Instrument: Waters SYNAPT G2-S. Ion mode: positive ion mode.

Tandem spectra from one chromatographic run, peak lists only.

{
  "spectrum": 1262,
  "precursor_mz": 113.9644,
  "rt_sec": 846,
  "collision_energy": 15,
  "mz_array": [104.1395],
  "intensity_array": [100]
}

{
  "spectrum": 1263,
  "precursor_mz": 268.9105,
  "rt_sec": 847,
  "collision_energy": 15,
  "mz_array": [132.9055, 166.9347, 188.8595, 194.0941, 202.9544, 209.9371, 210.8772, 222.0981, 228.8932, 234.1143],
  "intensity_array": [100, 45, 29, 32, 33, 46, 38, 29, 47, 39]
}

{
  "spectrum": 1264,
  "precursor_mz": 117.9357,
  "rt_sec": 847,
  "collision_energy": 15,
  "mz_array": [114.4855],
  "intensity_array": [100]
}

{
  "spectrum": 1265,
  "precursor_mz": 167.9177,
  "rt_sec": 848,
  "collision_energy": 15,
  "mz_array": [112.9534, 127.9926, 128.0582],
  "intensity_array": [100, 54, 70]
}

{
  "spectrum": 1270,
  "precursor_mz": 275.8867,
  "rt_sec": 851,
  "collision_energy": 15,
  "mz_array": [128.8730, 133.9088, 133.9155, 134.9118, 149.9063, 150.9175, 162.8801, 167.9126, 195.9128, 201.0444],
  "intensity_array": [65, 80, 76, 68, 100, 88, 57, 64, 92, 51]
}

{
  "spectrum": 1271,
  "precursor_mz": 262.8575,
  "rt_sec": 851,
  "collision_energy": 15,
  "mz_array": [110.9587, 132.9027, 132.9072, 133.9130, 134.9156, 151.9240, 169.9328, 178.9052, 189.8728, 209.8703],
  "intensity_array": [17, 27, 14, 46, 18, 100, 36, 20, 17, 16]
}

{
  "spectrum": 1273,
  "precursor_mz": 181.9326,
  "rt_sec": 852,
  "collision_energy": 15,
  "mz_array": [100.9324, 112.0757, 113.9642, 126.0958, 132.0798, 139.9079, 140.1256, 151.0627, 161.2053, 163.0629],
  "intensity_array": [90, 59, 55, 71, 47, 100, 39, 45, 98, 37]
}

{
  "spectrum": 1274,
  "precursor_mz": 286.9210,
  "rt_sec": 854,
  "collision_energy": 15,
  "mz_array": [128.8743, 132.9072, 149.9070, 190.8745, 198.9320, 209.8728, 210.8793, 227.8837, 228.8886, 258.9519],
  "intensity_array": [28, 33, 42, 35, 30, 100, 65, 39, 34, 32]
}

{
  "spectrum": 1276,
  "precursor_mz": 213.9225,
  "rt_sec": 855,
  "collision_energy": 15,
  "mz_array": [100.9334, 102.9474, 130.1726, 132.9021, 133.9108, 133.9171, 149.9061, 150.9155, 161.9122, 195.9076],
  "intensity_array": [12, 5, 100, 8, 6, 6, 15, 11, 11, 7]
}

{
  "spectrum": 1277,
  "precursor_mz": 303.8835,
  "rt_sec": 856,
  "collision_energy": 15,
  "mz_array": [128.8716, 144.8648, 172.8646, 183.0803, 190.8747, 207.8821, 209.8751, 211.8757, 227.8830, 245.8943],
  "intensity_array": [87, 39, 100, 46, 35, 48, 34, 34, 78, 47]
}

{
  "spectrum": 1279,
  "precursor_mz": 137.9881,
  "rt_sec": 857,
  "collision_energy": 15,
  "mz_array": [102.0138, 107.8546, 107.9581, 111.8528],
  "intensity_array": [50, 53, 100, 64]
}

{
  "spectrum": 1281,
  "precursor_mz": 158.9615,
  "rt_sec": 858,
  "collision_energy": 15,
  "mz_array": [113.9623, 121.6061, 132.1944, 136.1801],
  "intensity_array": [50, 50, 47, 100]
}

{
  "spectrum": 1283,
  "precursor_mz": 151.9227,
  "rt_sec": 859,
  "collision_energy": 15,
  "mz_array": [113.9652, 114.3334],
  "intensity_array": [100, 87]
}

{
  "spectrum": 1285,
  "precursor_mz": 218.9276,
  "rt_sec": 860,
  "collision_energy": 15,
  "mz_array": [111.1078, 115.0560, 133.0246, 133.9111, 134.0839, 157.8999, 157.9446, 169.8837, 192.8733, 206.2603],
  "intensity_array": [50, 76, 100, 98, 81, 50, 79, 98, 76, 57]
}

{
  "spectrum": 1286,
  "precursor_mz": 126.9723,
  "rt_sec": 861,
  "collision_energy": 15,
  "mz_array": [104.8167],
  "intensity_array": [100]
}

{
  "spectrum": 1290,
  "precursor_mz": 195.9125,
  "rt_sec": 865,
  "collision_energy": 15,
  "mz_array": [115.9386, 120.0744, 120.9522, 134.0329, 137.0435, 138.9513, 169.9604, 174.1460, 175.0555, 186.8463],
  "intensity_array": [44, 56, 91, 100, 72, 53, 44, 60, 37, 74]
}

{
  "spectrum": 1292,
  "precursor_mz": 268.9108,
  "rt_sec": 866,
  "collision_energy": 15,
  "mz_array": [148.9237, 149.9066, 160.9153, 165.8712, 180.1458, 199.9346, 211.8817, 216.9385, 238.8459, 242.8713],
  "intensity_array": [26, 100, 29, 29, 41, 29, 50, 23, 38, 23]
}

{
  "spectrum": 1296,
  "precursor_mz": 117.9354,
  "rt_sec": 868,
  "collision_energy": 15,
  "mz_array": [106.7223, 106.8850, 112.3966],
  "intensity_array": [100, 93, 67]
}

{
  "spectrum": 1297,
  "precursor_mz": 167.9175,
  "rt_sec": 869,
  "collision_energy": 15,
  "mz_array": [113.9656, 141.3304],
  "intensity_array": [65, 100]
}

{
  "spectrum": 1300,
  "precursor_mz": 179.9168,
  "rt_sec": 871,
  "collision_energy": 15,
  "mz_array": [120.9537, 151.4948, 166.5256, 173.4084],
  "intensity_array": [83, 67, 100, 55]
}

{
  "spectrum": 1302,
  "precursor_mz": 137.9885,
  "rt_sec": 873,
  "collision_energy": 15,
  "mz_array": [100.4956, 102.5447, 109.8960, 112.9729, 116.5802, 131.1242, 134.3171],
  "intensity_array": [22, 22, 100, 27, 30, 28, 49]
}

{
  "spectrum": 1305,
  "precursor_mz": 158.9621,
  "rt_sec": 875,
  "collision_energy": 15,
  "mz_array": [117.0696],
  "intensity_array": [100]
}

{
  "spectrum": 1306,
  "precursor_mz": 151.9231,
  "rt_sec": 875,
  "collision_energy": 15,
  "mz_array": [110.0705],
  "intensity_array": [100]
}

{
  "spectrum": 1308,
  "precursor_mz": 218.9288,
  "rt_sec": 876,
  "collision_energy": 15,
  "mz_array": [116.9081, 133.9114, 147.9415, 151.1510, 158.9338, 181.8611, 193.1575, 194.9312, 199.0033, 205.0918],
  "intensity_array": [92, 96, 92, 67, 50, 58, 77, 100, 52, 48]
}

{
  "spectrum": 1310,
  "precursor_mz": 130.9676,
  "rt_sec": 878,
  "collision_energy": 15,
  "mz_array": [121.9353],
  "intensity_array": [100]
}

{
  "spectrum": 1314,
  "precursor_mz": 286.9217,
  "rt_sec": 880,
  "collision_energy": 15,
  "mz_array": [111.8932, 121.8388, 172.8631, 200.9393, 203.8638, 209.8757, 210.8742, 212.8686, 227.8787, 227.8860],
  "intensity_array": [26, 23, 27, 31, 30, 100, 54, 45, 24, 42]
}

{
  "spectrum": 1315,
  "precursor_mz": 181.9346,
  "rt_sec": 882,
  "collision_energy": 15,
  "mz_array": [113.9647, 124.0898, 142.1045],
  "intensity_array": [100, 68, 86]
}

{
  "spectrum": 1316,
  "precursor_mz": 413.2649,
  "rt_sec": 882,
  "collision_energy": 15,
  "mz_array": [113.9102, 246.8081, 248.8289, 248.8334, 272.8737, 284.8510, 293.8268, 326.7960, 353.8028, 413.2613],
  "intensity_array": [53, 53, 95, 47, 56, 53, 48, 46, 48, 100]
}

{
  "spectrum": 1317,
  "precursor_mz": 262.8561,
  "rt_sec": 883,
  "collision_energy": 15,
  "mz_array": [120.0574, 130.0522, 130.9072, 133.9099, 133.9141, 134.9002, 151.8991, 151.9231, 168.9245, 211.8634],
  "intensity_array": [43, 58, 45, 71, 74, 34, 35, 100, 51, 36]
}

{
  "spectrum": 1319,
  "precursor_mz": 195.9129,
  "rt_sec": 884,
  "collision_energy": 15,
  "mz_array": [108.0519, 122.9624, 123.0992, 126.9715, 139.8880, 140.9522, 146.0073, 148.1436, 182.8087, 192.7750],
  "intensity_array": [50, 59, 100, 61, 46, 54, 46, 89, 50, 65]
}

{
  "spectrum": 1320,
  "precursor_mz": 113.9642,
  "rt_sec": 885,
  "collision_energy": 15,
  "mz_array": [100.9352, 109.6879, 110.2315],
  "intensity_array": [76, 100, 45]
}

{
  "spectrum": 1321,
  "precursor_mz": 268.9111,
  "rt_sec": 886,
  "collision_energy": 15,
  "mz_array": [131.9065, 180.8898, 188.8772, 192.8716, 210.8815, 212.8695, 213.8751, 234.8648, 242.7892, 247.8222],
  "intensity_array": [41, 39, 52, 100, 86, 38, 38, 46, 38, 61]
}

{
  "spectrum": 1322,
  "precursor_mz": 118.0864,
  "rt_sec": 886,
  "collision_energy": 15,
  "mz_array": [115.0053],
  "intensity_array": [100]
}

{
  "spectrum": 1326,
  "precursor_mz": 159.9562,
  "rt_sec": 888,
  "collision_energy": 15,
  "mz_array": [141.3599],
  "intensity_array": [100]
}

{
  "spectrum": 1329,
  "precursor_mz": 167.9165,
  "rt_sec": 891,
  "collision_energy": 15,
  "mz_array": [132.9099],
  "intensity_array": [100]
}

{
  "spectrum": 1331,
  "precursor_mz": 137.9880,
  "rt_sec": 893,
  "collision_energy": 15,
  "mz_array": [104.4668, 106.1354, 107.2581, 108.3693, 109.0492, 116.8077, 122.1284, 124.3891, 130.4023, 131.4856],
  "intensity_array": [89, 64, 40, 73, 36, 49, 40, 62, 33, 100]
}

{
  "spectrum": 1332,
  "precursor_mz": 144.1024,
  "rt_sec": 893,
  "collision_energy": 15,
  "mz_array": [102.0569, 144.1035],
  "intensity_array": [23, 100]
}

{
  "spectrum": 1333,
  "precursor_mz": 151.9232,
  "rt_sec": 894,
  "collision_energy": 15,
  "mz_array": [136.6727],
  "intensity_array": [100]
}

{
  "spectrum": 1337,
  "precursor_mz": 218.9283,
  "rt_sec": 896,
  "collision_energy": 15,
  "mz_array": [112.9472, 113.9657, 118.9219, 124.9498, 131.8502, 135.0247, 138.1803, 141.9737, 143.0757, 199.1296],
  "intensity_array": [64, 77, 89, 66, 86, 64, 93, 100, 91, 68]
}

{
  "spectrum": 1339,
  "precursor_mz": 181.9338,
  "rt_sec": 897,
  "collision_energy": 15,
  "mz_array": [110.0374, 140.9004],
  "intensity_array": [100, 56]
}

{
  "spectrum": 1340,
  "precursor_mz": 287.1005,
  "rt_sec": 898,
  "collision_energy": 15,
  "mz_array": [157.8974, 184.9422, 191.9442, 192.8676, 193.8708, 209.8691, 209.8769, 210.8752, 227.8841, 230.8284],
  "intensity_array": [11, 16, 13, 12, 14, 19, 100, 56, 13, 26]
}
